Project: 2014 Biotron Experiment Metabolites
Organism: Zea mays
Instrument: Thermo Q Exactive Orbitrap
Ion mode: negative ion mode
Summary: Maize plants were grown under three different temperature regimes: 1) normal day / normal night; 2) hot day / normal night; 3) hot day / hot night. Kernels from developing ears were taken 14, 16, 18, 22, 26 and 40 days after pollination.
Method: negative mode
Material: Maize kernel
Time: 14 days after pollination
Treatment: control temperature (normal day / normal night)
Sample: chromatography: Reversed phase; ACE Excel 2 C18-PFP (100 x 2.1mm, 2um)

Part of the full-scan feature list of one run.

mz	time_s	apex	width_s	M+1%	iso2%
465.102	489	6.8e4	4	-	-
558.183	489	5.3e4	3	-	-
297.134	489	4.9e4	8	-	-
676.208	489	7.5e4	5	32	-
556.166	489	5.1e4	4	32	-
712.101	489	4.2e4	3	-	-
352.103	490	4.5e5	5	18	-
536.137	490	1.8e5	6	-	-
75.008	490	1.4e5	18	-	-
185.027	490	8.1e4	12	-	-
866.273	490	7.3e4	3	36	-
636.063	490	6.4e4	6	-	-
528.172	490	4.9e4	5	-	-
420.092	490	9.0e4	4	24	-
498.162	490	2.8e5	4	25	-
371.098	490	4.4e4	5	-	-
534.138	491	2.6e5	5	26	-
596.138	491	1.0e5	4	21	-
674.124	491	1.0e5	4	35	-
598.087	491	4.5e4	4	-	-
680.141	491	3.4e5	5	29	10
89.024	491	2.1e5	4	-	-
602.124	491	7.3e4	5	-	-
537.140	491	4.5e4	6	-	-
566.148	491	5.6e4	4	-	-
604.125	491	4.3e4	6	-	-
361.113	492	1.5e5	5	21	-
424.086	492	9.5e4	4	-	-
351.129	492	5.8e4	4	-	-
130.066	492	4.4e4	4	-	-
174.055	492	2.3e5	5	-	-
75.008	492	1.3e5	2	-	-
434.086	492	7.1e4	6	-	-
440.889	492	4.5e4	16	-	-
281.139	492	9.8e4	5	16	-
748.129	492	6.4e4	6	34	-
372.085	493	3.1e5	4	20	36
399.104	493	4.6e4	4	-	-
190.051	493	6.2e4	5	-	-
112.982	493	8.0e4	1	-	-
